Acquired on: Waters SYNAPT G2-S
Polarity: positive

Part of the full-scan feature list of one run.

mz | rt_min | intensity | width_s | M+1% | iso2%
339.1886 | 8.78 | 5.8e2 | 17 | - | -
257.1861 | 8.78 | 5.0e2 | 92 | - | -
786.5965 | 8.78 | 4.7e2 | 32 | - | -
310.2179 | 8.78 | 4.3e2 | 45 | - | -
277.1898 | 8.78 | 3.5e2 | 32 | - | -
269.1482 | 8.84 | 7.0e2 | 37 | - | -
415.2547 | 8.84 | 5.7e2 | 33 | - | -
608.3817 | 8.84 | 5.2e2 | 57 | - | -
186.0576 | 8.84 | 5.1e2 | 74 | - | -
179.1179 | 8.84 | 5.0e2 | 97 | - | -
136.0616 | 8.84 | 4.0e2 | 45 | - | -
231.0639 | 8.84 | 4.0e2 | 24 | - | -
388.3924 | 8.84 | 3.8e2 | 62 | - | -
155.1174 | 8.84 | 3.6e2 | 17 | - | -
838.2280 | 8.92 | 7.2e2 | 73 | - | -
311.2014 | 8.92 | 6.5e2 | 119 | - | -
371.3241 | 8.92 | 6.4e2 | 81 | - | -
476.3061 | 8.92 | 6.1e2 | 264 | - | -
458.2221 | 8.92 | 5.7e2 | 53 | - | -
249.1956 | 8.92 | 5.2e2 | 65 | - | -
564.3560 | 8.92 | 5.1e2 | 77 | - | -
355.2883 | 8.92 | 4.9e2 | 57 | - | -
299.1609 | 8.92 | 4.8e2 | 57 | - | -
600.4633 | 8.92 | 4.5e2 | 32 | - | -
120.9820 | 8.92 | 4.4e2 | 17 | - | -
644.4874 | 8.92 | 4.4e2 | 44 | - | -
307.0462 | 8.92 | 4.4e2 | 28 | - | -
397.2301 | 8.92 | 3.4e2 | 20 | - | -
100.0760 | 8.92 | 3.4e2 | 60 | - | -
196.1335 | 8.98 | 5.7e2 | 37 | - | -
166.0858 | 8.98 | 5.4e2 | 179 | - | -
326.1985 | 8.98 | 5.4e2 | 45 | - | -
298.2151 | 8.98 | 4.5e2 | 57 | - | -
393.2963 | 8.98 | 4.2e2 | 44 | - | -
130.0863 | 8.98 | 4.1e2 | 82 | - | -
496.4178 | 8.98 | 4.0e2 | 33 | - | -
274.1683 | 8.98 | 3.7e2 | 37 | - | -
357.0105 | 8.98 | 3.7e2 | 45 | - | -
201.1594 | 8.98 | 3.6e2 | 33 | - | -
815.6463 | 9.06 | 7.2e2 | 37 | - | -
